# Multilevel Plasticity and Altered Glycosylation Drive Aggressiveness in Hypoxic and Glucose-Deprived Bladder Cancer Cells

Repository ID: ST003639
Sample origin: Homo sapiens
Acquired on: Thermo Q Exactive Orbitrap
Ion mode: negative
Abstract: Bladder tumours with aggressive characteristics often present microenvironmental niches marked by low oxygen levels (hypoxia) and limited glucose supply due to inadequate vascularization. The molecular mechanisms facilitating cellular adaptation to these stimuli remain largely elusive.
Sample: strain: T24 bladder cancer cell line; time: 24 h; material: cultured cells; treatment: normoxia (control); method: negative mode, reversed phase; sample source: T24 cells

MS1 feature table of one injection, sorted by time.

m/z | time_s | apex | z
394.932 | 567 | 4.6e4 | -
153.868 | 569 | 6.2e5 | -
183.002 | 569 | 1.6e5 | -
146.975 | 569 | 9.2e4 | -
549.294 | 569 | 6.6e4 | -
154.868 | 569 | 6.5e4 | -
157.862 | 569 | 6.4e4 | -
157.011 | 569 | 6.2e4 | -
146.960 | 569 | 6.1e4 | -
198.808 | 569 | 5.2e4 | -
90.027 | 569 | 4.4e4 | -
488.372 | 573 | 3.3e5 | 1
415.265 | 573 | 8.9e4 | -
275.166 | 574 | 1.1e5 | -
372.989 | 574 | 7.6e4 | -
281.249 | 574 | 5.5e4 | -
404.954 | 574 | 4.4e4 | -
146.955 | 576 | 9.6e4 | -
447.065 | 576 | 6.8e4 | -
174.839 | 576 | 4.4e4 | -
172.842 | 576 | 4.0e4 | -
747.569 | 577 | 3.2e5 | -
746.556 | 577 | 9.5e4 | -
406.951 | 577 | 7.0e4 | -
408.948 | 577 | 5.9e4 | -
156.865 | 577 | 5.8e4 | -
283.229 | 577 | 4.4e4 | -
182.974 | 578 | 1.5e5 | -
146.971 | 578 | 4.3e4 | -
344.282 | 580 | 9.4e4 | -
183.056 | 581 | 5.1e4 | -
182.985 | 582 | 2.4e5 | -
228.990 | 582 | 4.1e4 | -
301.218 | 584 | 2.7e5 | -
745.553 | 584 | 2.0e5 | -
112.991 | 584 | 1.4e5 | -
415.265 | 584 | 1.2e5 | -
478.261 | 584 | 1.0e5 | -
374.987 | 584 | 5.0e4 | -
112.978 | 585 | 1.7e5 | -
182.973 | 585 | 1.6e5 | -
239.202 | 587 | 9.8e4 | -
299.260 | 587 | 7.2e4 | -
118.899 | 587 | 4.4e4 | -
576.334 | 588 | 5.8e5 | 1
549.315 | 588 | 3.1e5 | 1
112.979 | 588 | 1.2e5 | -
134.887 | 588 | 9.3e4 | -
559.344 | 588 | 8.0e4 | -
146.977 | 588 | 7.2e4 | -
277.218 | 589 | 4.8e5 | 1
251.202 | 589 | 4.4e5 | -
183.004 | 589 | 1.7e5 | -
552.369 | 589 | 1.5e5 | 1
762.540 | 589 | 5.2e4 | 1
116.935 | 589 | 4.8e4 | -
146.020 | 589 | 4.2e4 | -
134.902 | 591 | 1.5e5 | -
737.539 | 591 | 4.6e4 | -
277.182 | 592 | 2.0e5 | 1
134.884 | 592 | 1.6e5 | -
554.385 | 592 | 5.5e4 | -
136.882 | 592 | 4.9e4 | -
112.992 | 593 | 1.3e5 | -
370.297 | 595 | 5.8e4 | -
239.060 | 596 | 5.9e5 | -
165.040 | 596 | 2.2e5 | -
455.226 | 596 | 2.1e5 | -
356.207 | 596 | 1.9e5 | -
339.216 | 596 | 1.6e5 | -
223.029 | 596 | 1.5e5 | -
240.059 | 596 | 7.0e4 | -
334.225 | 597 | 2.3e5 | 1
307.206 | 597 | 1.6e5 | -
134.904 | 597 | 1.2e5 | -
371.154 | 597 | 7.6e4 | -
309.202 | 597 | 4.9e4 | -
125.899 | 597 | 4.0e4 | -
295.190 | 599 | 3.5e5 | 1
312.180 | 599 | 2.6e5 | -
323.191 | 599 | 1.7e5 | -
150.067 | 599 | 1.3e5 | -
569.275 | 599 | 6.8e4 | -
285.244 | 603 | 5.0e4 | -
602.350 | 604 | 3.4e5 | 1
575.331 | 604 | 1.5e5 | -
140.985 | 606 | 1.3e5 | -
182.980 | 606 | 8.8e4 | -
134.889 | 606 | 6.9e4 | -
294.983 | 606 | 5.7e4 | -
283.244 | 607 | 2.0e5 | -
489.356 | 607 | 2.0e5 | -
363.211 | 607 | 1.6e5 | -
412.212 | 607 | 1.1e5 | -
349.206 | 611 | 3.4e5 | -
299.224 | 611 | 2.7e5 | -
160.935 | 611 | 2.5e5 | -
437.215 | 611 | 2.0e5 | -
136.898 | 611 | 8.5e4 | -
390.289 | 611 | 7.5e4 | -
